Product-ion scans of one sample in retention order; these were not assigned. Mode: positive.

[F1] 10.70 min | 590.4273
89.0600:100 133.0862:66 291.2320:36 121.0650:34 149.0964:23 165.0912:21 135.0805:19 177.1127:17 573.3996:15 85.1014:15 87.0443:14 147.0810:14 247.2067:13 447.2587:12

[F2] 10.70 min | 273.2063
111.0441:100 143.0704:91 115.0754:60 161.0810:42 129.0547:20 101.0598:11 83.0493:10 97.0649:8

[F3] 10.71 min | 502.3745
89.0599:100 133.0862:71 121.0650:56 359.2073:52 165.0914:46 291.2321:40 485.3478:30 85.1014:25 247.2063:21 177.1127:20 209.1174:17 147.0806:15 149.0966:12 135.0808:9

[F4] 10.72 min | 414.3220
271.1543:100 121.0650:65 89.0599:49 165.0913:46 133.0861:28 85.1014:20 209.1175:13 397.2957:11 93.0700:8 291.2319:7 177.1125:7 147.0806:6 247.2059:5 183.1020:5

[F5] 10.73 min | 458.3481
315.1807:100 121.0650:84 89.0599:83 133.0862:66 165.0914:54 441.3221:29 291.2321:23 209.1175:23 85.1014:22 147.0807:14 93.0701:12 149.0964:12 247.2058:12 177.1128:12

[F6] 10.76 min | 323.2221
193.1227:100 291.1957:59 165.0914:47 107.0857:14 171.1020:13 245.1902:13 125.0963:12 109.1014:10 135.0806:9 263.2009:8 93.0700:8 99.0806:8 153.0913:8 151.1120:7

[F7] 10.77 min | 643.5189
518.4938:100 500.4833:98 262.2532:67 280.2635:36 95.0856:16 81.0701:14 79.0545:11 83.0858:9 119.0857:8 91.0543:8 97.1013:7 109.1014:7 93.0701:6 94.0653:6

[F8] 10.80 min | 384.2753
117.0548:100 255.1231:51 177.0913:11 149.0964:11 121.0649:7 133.0650:5

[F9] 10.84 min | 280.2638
95.0857:100 81.0702:84 109.1014:70 245.2266:69 263.2370:57 83.0858:49 280.2628:45 97.1014:37 133.1014:37 123.1171:31 121.1015:29 147.1170:29 93.0701:24 107.0858:24

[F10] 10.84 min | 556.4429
89.0599:100 133.0861:57 177.1124:19 85.1014:18 539.4161:10 257.2477:9 117.0912:7 371.2282:6 87.0443:5 301.2736:4 97.1014:4

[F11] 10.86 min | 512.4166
89.0599:100 133.0862:60 177.1125:19 85.1015:18 495.3901:14 327.2018:9 257.2479:8 117.0912:6 301.2738:5 97.1014:4

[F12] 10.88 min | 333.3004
89.0600:100 151.0969:60 85.1015:56 133.0863:21 301.2158:13 283.2420:9 95.0859:6 107.0705:6 81.0703:6 119.0861:5 107.0858:5 109.1014:4 145.1017:4 83.0860:4

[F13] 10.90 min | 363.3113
89.0600:100 133.0862:39 195.1232:21 85.1015:16 177.1126:7 107.0705:7 363.3128:6 151.0968:6

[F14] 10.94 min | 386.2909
144.0658:100 176.0921:72 116.0708:62 337.2385:46 84.0447:35 158.0816:30 98.0602:26 305.2115:22 386.2890:20 95.0857:12 354.2568:11 81.0702:10 109.1015:8 97.1015:8

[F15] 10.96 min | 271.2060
271.2046:100 187.1120:31 215.1439:8 109.1013:6 253.1951:4 119.0855:4 183.1166:4 197.1320:4 159.1167:4 81.0701:3 201.1270:3 95.0858:3 133.1009:2 229.1587:2

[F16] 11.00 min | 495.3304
495.3307:100 335.2562:15 183.0633:14 95.0857:1

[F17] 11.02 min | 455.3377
111.0443:100 161.0812:70 129.0549:55 95.0857:53 81.0702:51 115.0757:48 143.0706:47 245.2266:47 83.0858:43 109.1014:41 97.1013:38 263.2375:36 133.1015:35 83.0494:30

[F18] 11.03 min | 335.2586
303.2322:100 275.2373:24 135.1171:7 109.1031:7 285.2586:6 133.1033:6 147.1172:6 163.1121:5 107.0875:5 121.1032:5 175.1485:4 95.0873:4

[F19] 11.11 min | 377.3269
89.0599:100 133.0862:38 195.1231:25 85.1015:17 177.1126:8 151.0967:6 107.0705:5

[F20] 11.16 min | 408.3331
117.0548:100 223.1182:16 89.0599:14 85.1014:7 163.0969:6

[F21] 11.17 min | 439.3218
353.2485:100 439.3224:49 297.1853:20 195.1384:7 109.1015:6 327.1956:6

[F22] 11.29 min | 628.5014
89.0600:100 133.0862:59 177.1126:22 85.1015:17 117.0912:8 285.2791:8 611.4752:7 97.1015:6 87.0443:6 447.3489:4 415.2529:4

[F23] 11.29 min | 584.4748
89.0600:100 133.0863:65 177.1127:24 85.1015:17 567.4485:13 285.2793:10 117.0913:7 371.2290:7 97.1015:6 329.3054:6 83.0859:5 87.0443:4 283.1757:4 447.3482:4

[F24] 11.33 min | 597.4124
580.3859:100 316.1760:47 265.2166:29 137.1328:25 334.2747:24 155.1071:22 95.0857:21 155.1433:18 81.0702:17 247.2063:16 121.1014:11 426.2496:11 219.2111:10 191.1798:10

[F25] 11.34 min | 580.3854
316.1761:100 580.3854:87 265.2164:75 155.1071:68 334.2745:59 137.1328:58 95.0857:55 81.0702:47 155.1432:42 247.2064:36 121.1014:34 107.0856:31 209.1902:26 109.1016:25

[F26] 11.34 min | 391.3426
89.0600:100 133.0862:37 195.1232:22 85.1015:16 177.1127:6 107.0705:6 151.0970:6 391.3426:5

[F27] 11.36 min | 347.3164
89.0600:100 151.0969:36 133.0862:21 85.1015:17 107.0704:5

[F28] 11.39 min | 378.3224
117.0549:100 179.0920:25 337.2561:15 89.0600:13 378.3207:12 87.0445:9 129.0187:8 151.0972:7 107.0705:7 201.1131:6 85.1015:6 119.0705:6 185.0816:5

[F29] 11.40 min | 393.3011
361.2747:100 177.1278:22 135.0807:17 107.0857:7 93.0700:7 81.0702:6 165.1279:6 121.1013:5 147.1174:5 209.1539:5 109.0651:5 191.1436:5 149.1330:4 165.0917:4

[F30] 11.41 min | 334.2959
117.0550:100 135.0656:72 103.0392:52 85.1016:7 239.2481:5 81.0702:5 95.0861:5

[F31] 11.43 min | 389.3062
357.2799:100 283.2635:33 161.1328:18 95.0857:14 339.2701:12 119.0857:11 133.1011:11 81.0704:11 191.1450:9 107.0857:8 173.1331:8 147.1171:8 389.3037:8 121.1015:8

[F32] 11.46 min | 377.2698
345.2434:100 191.1071:59 231.1596:58 135.1171:51 153.1277:35 261.1852:25 377.2687:25 203.1436:16 317.2481:14 163.1122:13 93.0701:13 97.0650:12 107.0857:11 177.1279:11

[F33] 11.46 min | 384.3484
338.3423:100 321.3157:31 97.1015:24 83.0858:22 303.3048:20 114.0916:17 95.0860:17 81.0702:12 111.1171:12 109.1014:11 135.1174:10 100.0758:10 121.1015:9 149.1333:9

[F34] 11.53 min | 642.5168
89.0599:100 133.0862:65 177.1123:21 85.1015:17 87.0442:8 117.0915:7 625.4921:7 447.3488:6 97.1014:6 299.2949:6 83.0859:5

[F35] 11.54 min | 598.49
89.0599:100 133.0862:61 177.1126:22 85.1014:16 581.4626:11 371.2294:8 117.0912:7 97.1014:7 299.2949:7 83.0859:5 87.0442:5 221.1382:4 447.3477:4

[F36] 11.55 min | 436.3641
117.0549:100 223.1183:14 89.0599:13 85.1015:6 163.0969:6 87.0443:6

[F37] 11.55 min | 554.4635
89.0600:100 133.0862:57 177.1126:19 85.1015:18 537.4374:13 327.2018:9 97.1014:7 299.2948:6 83.0859:5 117.0913:5

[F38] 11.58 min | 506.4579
186.1493:100 154.1231:56 506.4579:22 109.1014:10 95.0857:6 474.4324:5

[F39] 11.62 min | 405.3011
289.2165:100 373.2748:80 191.1076:44 259.1903:34 177.1275:24 163.1484:23 181.1593:23 95.0857:22 81.0702:21 85.0651:17 203.1438:17 107.0859:16 173.1334:13 345.2780:12

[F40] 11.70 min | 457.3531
147.0655:100 129.0550:86 111.1171:81 111.0443:65 101.0600:53 447.3488:7 81.0703:6 123.1168:5 95.0857:5 135.1169:4

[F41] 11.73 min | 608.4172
316.1760:100 95.0857:85 608.4185:80 109.1014:79 155.1070:59 293.2480:52 362.3068:51 81.0703:48 83.0858:38 275.2370:38 107.0859:38 183.1749:31 247.2427:29 123.1173:28

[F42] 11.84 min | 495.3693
363.2905:100 303.2683:72 399.3269:52 477.3586:44 445.3321:40 361.2750:34 427.3204:32 95.0859:29 385.3111:29 367.3004:26 81.0702:25 157.0865:24 145.1019:23 417.3371:22

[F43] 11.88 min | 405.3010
289.2164:100 373.2746:83 259.1908:53 191.1069:44 203.1438:34 163.1483:30 177.1272:23 81.0702:21 405.2950:21 181.1590:21 85.0651:17 173.1331:14 95.0858:14 121.1013:12

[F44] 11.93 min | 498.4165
133.1014:100 151.1121:72 481.3901:70 109.1015:61 81.0702:56 93.0701:52 263.2372:42 123.1170:41 95.0858:40 245.2267:39 107.0858:37 97.1014:33 83.0859:29 299.2589:29

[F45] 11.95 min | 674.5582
295.2272:100 277.2167:68 309.2426:67 141.1277:10 327.2536:9 113.0964:9 121.1013:9 95.0856:8 165.1277:8 217.1428:7 139.1123:7 81.0703:7 109.1014:7 85.1013:7

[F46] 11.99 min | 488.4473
136.1124:100 119.0858:70 168.1386:36 151.1121:27 93.0701:26 488.4456:21 91.0545:15 219.1750:13 89.0235:6 456.4226:6 95.0857:5 81.0702:5 110.0965:5 109.1013:5

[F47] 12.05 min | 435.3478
399.3267:100 95.0857:49 301.2895:40 81.0702:36 417.3377:35 325.2895:33 109.1014:33 133.1014:31 305.2830:28 107.0859:26 131.0859:26 299.2737:23 121.1013:23 157.0864:21

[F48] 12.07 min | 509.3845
377.3063:100 317.2848:63 413.3428:52 459.3473:42 491.3723:36 375.2887:32 399.3270:28 441.3371:24 157.0865:19 431.3519:19 95.0857:17 81.0702:15 339.3043:14 109.1015:14

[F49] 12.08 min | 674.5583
295.2271:100 277.2166:85 309.2426:82 95.0857:15 81.0702:13 113.0962:13 121.1015:12 141.1277:12 99.0806:10 85.1015:10 107.0858:10 139.1119:10 327.2531:10 259.2070:10

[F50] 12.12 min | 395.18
395.1846:100 90.9767:16 158.9649:6 251.8759:2 91.9680:2

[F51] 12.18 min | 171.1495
171.1495:100 89.0712:67 83.0858:10

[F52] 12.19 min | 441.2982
441.2978:100 175.0156:11 324.3268:9 359.4419:1 91.8669:1 419.7297:1 245.7849:1 90.9768:1 279.1518:1 109.9158:1

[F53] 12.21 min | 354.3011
212.1649:100 168.1750:80 256.2638:51 99.0442:38 103.0756:25 95.0857:22 180.1389:21 81.0702:14 198.1493:12 84.0446:10 182.1908:8 109.1015:8 240.1962:6 152.1441:5

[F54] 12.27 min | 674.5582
309.2426:100 277.2166:75 295.2275:54 121.1014:20 113.0965:19 327.2532:19 81.0701:19 95.0858:16 165.1278:16 217.1439:16 139.1119:15 85.1014:11 197.1550:11 109.1018:10

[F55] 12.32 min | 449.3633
413.3416:100 95.0858:81 315.3048:63 81.0703:60 109.1014:60 145.1015:57 107.0859:50 431.3558:47 147.1171:43 339.3055:40 205.1230:39 121.1016:38 119.0856:37 133.1014:36

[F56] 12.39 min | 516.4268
299.2583:100 263.2373:62 109.1015:50 245.2268:49 281.2477:43 97.1014:42 95.0857:42 81.0702:40 313.2741:36 83.0859:35 173.1175:25 111.1172:23 133.1015:22 123.1168:19

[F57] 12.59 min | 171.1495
171.1495:100 89.0712:76 83.0857:12

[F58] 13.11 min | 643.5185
518.4939:100 500.4833:94 262.2532:67 280.2636:32 81.0701:15 95.0856:14 79.0545:10 83.0857:9 119.0855:8 91.0544:8 97.1013:7 94.0652:7 93.0701:6 109.1013:6

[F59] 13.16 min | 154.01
90.0009:100 112.9669:97 84.9599:92 101.0114:83 99.0062:52 89.0022:43 130.9776:39 113.0169:29 102.9706:28 119.9573:27 90.0198:26 130.9892:23 99.9870:23 117.9977:22

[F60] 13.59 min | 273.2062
161.0812:100 111.0443:77 143.0705:65 115.0756:57 129.0548:38 101.0599:12 83.0495:9 147.0653:8 97.0650:8

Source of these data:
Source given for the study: environmental samples
Mass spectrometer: Q Exactive
Run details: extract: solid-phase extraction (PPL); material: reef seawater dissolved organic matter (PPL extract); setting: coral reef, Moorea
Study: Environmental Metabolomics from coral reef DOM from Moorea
